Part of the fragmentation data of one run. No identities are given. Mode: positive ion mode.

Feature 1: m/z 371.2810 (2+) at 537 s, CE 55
strong (>30%): 81.071 120.058 123.117 178.078 179.086 283.263
medium (5-30%): 63.000 80.027 84.082 95.086 102.092 180.089 268.264 340.321

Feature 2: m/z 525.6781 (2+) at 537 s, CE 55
strong (>30%): 178.078 179.086 241.054 273.044
medium (5-30%): 114.055 116.071 180.089 253.054 255.033 259.064 271.064 291.054 292.101 324.091

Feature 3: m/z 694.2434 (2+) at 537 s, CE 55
strong (>30%): 178.078 179.086 241.054 273.044
medium (5-30%): 114.055 116.071 180.089 253.054 255.033 259.065 271.064 292.101 324.091 394.096

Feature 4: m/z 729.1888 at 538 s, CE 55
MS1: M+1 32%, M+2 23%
strong (>30%): 165.070 239.016
medium (5-30%): 139.979 166.079 178.078 179.086 252.995 268.990 271.005 287.000 288.047 294.021 308.073 322.053

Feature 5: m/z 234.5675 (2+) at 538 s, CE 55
strong (>30%): 144.033 153.039 166.078 167.086
medium (5-30%): 56.966 130.036 135.028 144.535 155.541 165.070 194.073 195.081 269.049 287.059

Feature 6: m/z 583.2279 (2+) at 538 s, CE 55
strong (>30%): 178.078 179.086
medium (5-30%): 176.060 180.089 203.708 241.054 269.117 273.044 287.128 313.107
weak (<5%): 114.055 116.071 292.102 304.864

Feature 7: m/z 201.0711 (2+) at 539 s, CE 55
strong (>30%): 178.078 179.086
medium (5-30%): 128.056 146.066 156.051 172.046 180.089 190.056 203.091
weak (<5%): 70.066 130.066 138.040 174.062 304.872

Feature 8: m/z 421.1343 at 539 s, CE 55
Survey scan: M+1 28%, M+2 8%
strong (>30%): 178.078 179.086
medium (5-30%): 57.071 158.039 176.050 180.089 209.129 302.186 376.260
weak (<5%): 95.086 119.086 275.176 292.202 293.186

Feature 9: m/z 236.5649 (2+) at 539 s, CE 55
strong (>30%): 178.078 179.086
medium (5-30%): 56.966 83.976 99.971 101.987 117.982 119.997 160.055 165.070 167.086 180.089 191.086 255.061

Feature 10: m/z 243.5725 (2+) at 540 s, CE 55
strong (>30%): 150.008 165.070 178.078 179.086
medium (5-30%): 56.966 72.960 84.960 113.987 116.002 131.997 134.013 166.079 180.089 194.073

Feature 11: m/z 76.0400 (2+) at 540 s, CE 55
strong (>30%): 58.030 76.040

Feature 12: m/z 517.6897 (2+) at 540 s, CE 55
strong (>30%): 178.078 179.086
medium (5-30%): 114.055 128.056 180.089 306.135
weak (<5%): 84.081 116.071 146.067 151.072 156.051 235.093 308.113 326.124

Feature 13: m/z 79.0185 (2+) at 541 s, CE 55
strong (>30%): 56.966 72.938 90.948 95.050 97.008 113.964
medium (5-30%): 53.003 64.852 65.716 67.511 76.516 77.401 79.022 88.024

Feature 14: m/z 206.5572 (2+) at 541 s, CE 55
strong (>30%): 165.070 166.079 178.078 179.086 194.073
medium (5-30%): 57.071 95.086 115.964 119.086 128.002 146.013 154.908 179.007 180.089

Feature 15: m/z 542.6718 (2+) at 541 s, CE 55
strong (>30%): 178.078 179.086
medium (5-30%): 114.055 116.071 180.089 241.054 255.033 259.065 273.044 291.054 292.101 324.091
weak (<5%): 253.054 271.065

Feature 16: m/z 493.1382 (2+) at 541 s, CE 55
strong (>30%): 178.078 179.086
medium (5-30%): 180.089 241.054 242.057 253.054 255.033 273.044 274.047 291.054 292.101
weak (<5%): 259.064 293.105 324.091

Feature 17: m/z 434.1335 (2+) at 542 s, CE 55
strong (>30%): 178.078 179.086
medium (5-30%): 70.066 135.982 165.975 180.089 190.039 211.980 241.054 273.043
weak (<5%): 165.070 168.974 172.028 304.874

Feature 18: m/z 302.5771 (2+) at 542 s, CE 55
strong (>30%): 178.078 179.086
medium (5-30%): 56.966 57.071 146.013 165.070 180.089 203.435 219.113 284.315 304.879
weak (<5%): 120.081 128.002 275.176

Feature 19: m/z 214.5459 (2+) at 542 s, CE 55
strong (>30%): 70.066 135.028 144.033 153.039 165.070 166.078 167.086 179.086 194.073
medium (5-30%): 56.966 155.541 178.078 195.081 269.049

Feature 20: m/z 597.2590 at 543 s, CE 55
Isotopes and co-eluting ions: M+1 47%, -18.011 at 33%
strong (>30%): 178.078 179.086
medium (5-30%): 84.081 180.089
weak (<5%): 70.066 156.081 165.070 222.129 252.139 273.044

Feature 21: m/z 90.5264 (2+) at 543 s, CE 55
strong (>30%): 87.005 113.964
medium (5-30%): 56.966 65.039 68.953 71.482 72.938 77.745 97.010 108.959 115.965 117.960 131.975 154.990

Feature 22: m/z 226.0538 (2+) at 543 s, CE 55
strong (>30%): 178.078 179.086
medium (5-30%): 56.966 128.002 146.013 158.013 176.023 180.089
weak (<5%): 109.992 165.070 166.078 169.029 194.073 199.039

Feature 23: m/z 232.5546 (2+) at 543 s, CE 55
strong (>30%): 178.078 179.086
medium (5-30%): 84.081 95.086 104.908 105.070 119.086 133.101 145.101 159.117 176.021 180.089 208.956 237.982

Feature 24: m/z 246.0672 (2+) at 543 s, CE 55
strong (>30%): 120.081 178.078 179.086
medium (5-30%): 56.966 70.066 98.061 128.002 146.013 154.074 158.013 161.967 176.023 180.089 273.044

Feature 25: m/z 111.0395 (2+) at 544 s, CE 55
strong (>30%): 70.943 96.531 202.209
medium (5-30%): 55.055 65.924 68.953 68.998 69.071 78.995 88.005 88.953 100.025 105.004 105.537

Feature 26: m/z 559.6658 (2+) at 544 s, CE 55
strong (>30%): 178.078 179.086
medium (5-30%): 180.089 241.054 253.054 255.033 259.064 271.064 273.044 291.054 292.101
weak (<5%): 250.006 324.090 394.097

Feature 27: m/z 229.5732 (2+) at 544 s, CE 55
strong (>30%): 172.028 178.078 179.086
medium (5-30%): 56.966 70.066 154.018 180.089 190.039 208.050
weak (<5%): 136.007 177.034 188.023 195.044 213.055

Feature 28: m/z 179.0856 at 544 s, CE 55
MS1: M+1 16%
strong (>30%): 179.086
weak (<5%): 177.070

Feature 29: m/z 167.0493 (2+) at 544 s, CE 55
strong (>30%): 84.960 152.062 165.070
medium (5-30%): 55.935 120.081 128.951 194.073 202.922 304.870
weak (<5%): 56.966 102.971 113.964 144.034 178.078

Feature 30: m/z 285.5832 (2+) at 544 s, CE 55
strong (>30%): 178.078 179.086
medium (5-30%): 56.966 154.018 172.028 180.089 188.024 190.039 202.604 208.049
weak (<5%): 124.007 142.018 144.033 304.872

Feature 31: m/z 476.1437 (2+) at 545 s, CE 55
strong (>30%): 178.078 179.086
medium (5-30%): 180.089 241.054 273.044 292.101
weak (<5%): 253.054 255.034 259.065 271.064 291.055 322.113 324.091 394.098

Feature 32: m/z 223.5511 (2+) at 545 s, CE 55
strong (>30%): 178.078 179.086
medium (5-30%): 56.966 93.070 121.065 128.002 146.013 158.013 165.055 165.070 176.023 180.089
weak (<5%): 173.012 227.022

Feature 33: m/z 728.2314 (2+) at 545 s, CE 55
strong (>30%): 178.078 179.086
medium (5-30%): 165.070 180.089 241.054 253.054 255.033 259.065 271.064 273.044 292.101 308.074 324.091 394.097

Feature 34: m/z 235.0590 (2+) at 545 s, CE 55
strong (>30%): 56.966 134.039 144.033 153.039 155.541 165.070 166.079 167.086 178.078 179.086 194.073 304.877
medium (5-30%): 135.028 195.080

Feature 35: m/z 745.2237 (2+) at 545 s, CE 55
strong (>30%): 178.078 179.086
medium (5-30%): 180.089 241.054 253.054 255.033 259.064 271.064 273.044 292.101
weak (<5%): 114.055 291.054 324.091 394.096

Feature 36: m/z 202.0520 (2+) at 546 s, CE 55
strong (>30%): 178.078 179.086
medium (5-30%): 128.002 146.013 158.013 176.023 180.089
weak (<5%): 56.966 109.992 128.056 151.018 156.051 169.029 199.039

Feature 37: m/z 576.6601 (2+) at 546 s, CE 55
strong (>30%): 178.078 179.086
medium (5-30%): 180.089 241.054 273.044
weak (<5%): 133.032 199.087 224.027 250.006 253.053 255.033 259.064 271.064 291.054

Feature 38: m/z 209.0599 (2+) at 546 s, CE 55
strong (>30%): 154.018 172.028 178.078 179.086
medium (5-30%): 56.966 70.066 136.007 153.070 180.089 181.065 190.039
weak (<5%): 124.007 188.023 209.060

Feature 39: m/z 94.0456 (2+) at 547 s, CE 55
strong (>30%): 67.055 91.002 121.958 130.959 148.969
medium (5-30%): 53.039 71.030 91.055 92.000 102.510 123.955 132.955 150.966 171.985

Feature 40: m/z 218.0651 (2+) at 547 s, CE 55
strong (>30%): 141.995 178.078 179.086
medium (5-30%): 68.050 70.066 72.938 160.006 180.089 186.961 204.972 304.866
weak (<5%): 114.055 143.996 205.077

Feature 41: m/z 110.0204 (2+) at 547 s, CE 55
strong (>30%): 67.055 68.953 105.004 204.151
medium (5-30%): 55.055 68.453 81.071 82.066 86.993 100.025 105.537 107.477 118.036 128.019

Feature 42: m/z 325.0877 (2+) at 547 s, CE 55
strong (>30%): 178.078 179.086
medium (5-30%): 56.966 180.089 224.027 304.870
weak (<5%): 84.960 86.097 102.092 130.018 145.050 206.016 241.054 273.043

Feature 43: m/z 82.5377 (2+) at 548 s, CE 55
strong (>30%): 56.966 71.030
medium (5-30%): 55.055 58.505 67.511 72.029 76.516 79.019 80.035 82.538 88.024 100.025
weak (<5%): 71.393 118.035

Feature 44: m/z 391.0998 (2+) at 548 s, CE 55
strong (>30%): 178.078 179.086
medium (5-30%): 56.966 149.024 165.070 180.089 224.026 241.054 255.033 273.044
weak (<5%): 112.991 203.341 206.016 259.064

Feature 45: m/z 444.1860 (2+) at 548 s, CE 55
strong (>30%): 178.078 179.086
medium (5-30%): 70.066 105.034 165.070 180.089
weak (<5%): 86.097 102.092 117.070 224.027 284.267 285.270 286.272 308.091

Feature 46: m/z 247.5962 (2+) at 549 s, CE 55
strong (>30%): 56.966 107.086 135.081 178.078 179.086
medium (5-30%): 98.976 116.986 123.039 128.002 128.986 146.013 158.013 176.023 180.089

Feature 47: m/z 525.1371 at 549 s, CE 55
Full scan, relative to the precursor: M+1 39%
strong (>30%): 178.078 179.086 241.054 255.033 273.043
medium (5-30%): 56.966 70.066 180.089 223.043 253.054 259.064 271.028 291.054 292.101

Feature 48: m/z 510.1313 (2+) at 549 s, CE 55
strong (>30%): 178.078 179.086
medium (5-30%): 180.089 224.027 241.054 273.044
weak (<5%): 128.056 146.067 206.016 250.006 255.034 259.065 271.065 306.133

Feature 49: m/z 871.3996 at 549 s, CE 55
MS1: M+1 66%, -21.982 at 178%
strong (>30%): 178.078 179.086 195.074 292.127 439.195 536.249
medium (5-30%): 70.066 198.053 249.085 285.121 290.111 336.168 382.173 393.190

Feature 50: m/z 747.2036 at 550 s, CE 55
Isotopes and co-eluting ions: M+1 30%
strong (>30%): 179.086 241.054 255.033 273.044
medium (5-30%): 178.078 223.043 253.054 259.064 264.070 271.065 291.054 292.101 296.059 324.091

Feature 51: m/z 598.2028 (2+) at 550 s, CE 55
strong (>30%): 178.078 179.086
medium (5-30%): 119.086 143.002 180.089 241.054 273.044
weak (<5%): 84.081 91.055 98.976 107.086 116.987 161.012 271.065

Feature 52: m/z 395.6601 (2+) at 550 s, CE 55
strong (>30%): 178.078 179.086
medium (5-30%): 86.097 119.086 129.102 180.089 330.113
weak (<5%): 112.076 143.002 229.050 241.054 273.044 312.102 340.098

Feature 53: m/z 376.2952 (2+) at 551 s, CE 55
strong (>30%): 57.071 73.029 81.071 102.092 123.117 130.087 179.086 209.129 241.054 273.044 275.176 283.263 292.202 302.186

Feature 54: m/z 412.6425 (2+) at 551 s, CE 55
strong (>30%): 178.078 179.086
medium (5-30%): 98.976 107.086 116.986 119.086 133.065 143.002 161.012 180.089 241.054 273.043
weak (<5%): 203.076 224.027

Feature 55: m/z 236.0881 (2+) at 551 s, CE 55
strong (>30%): 56.966 107.086 134.040 135.081 178.078 179.086
medium (5-30%): 57.071 61.011 91.055 119.086 180.089 195.060 207.333 220.125

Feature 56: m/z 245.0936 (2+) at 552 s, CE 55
strong (>30%): 120.081 161.967
medium (5-30%): 70.066 95.086 98.061 127.980 143.957 154.074 172.112 178.078 179.086 184.983 202.781 304.873

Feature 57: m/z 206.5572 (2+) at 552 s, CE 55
strong (>30%): 178.078 179.086
medium (5-30%): 56.966 105.070 107.086 128.002 146.013 158.013 176.023 180.089 202.327 304.865
weak (<5%): 133.065 169.029

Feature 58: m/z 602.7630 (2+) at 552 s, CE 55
strong (>30%): 119.086 178.078 179.086
medium (5-30%): 91.055 107.086 135.081 143.002 161.012 180.089 312.101 330.113 338.081 340.097 356.092

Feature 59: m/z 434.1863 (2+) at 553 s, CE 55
strong (>30%): 119.086 179.086
medium (5-30%): 98.976 107.086 120.089 135.081 143.002 144.026 161.012 165.975 178.078 180.089 203.023 211.980

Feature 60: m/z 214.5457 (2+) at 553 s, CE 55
strong (>30%): 104.053 178.078 179.086
medium (5-30%): 56.966 70.066 130.065 131.942 144.033 145.990 159.117 165.070 180.089 206.278 304.868

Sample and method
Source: Bacteroides thetaiotaomicron
Instrument: Thermo Q-Exactive HF
Sample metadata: method: Fmoc-derivatization-LC-HRMS; material: microbial cells; treatment: 13C-labelled inulin tracer; time: 24 h; strain: ATCC 29148; sample source: Bacteroides thetaiotaomicron cells
Title: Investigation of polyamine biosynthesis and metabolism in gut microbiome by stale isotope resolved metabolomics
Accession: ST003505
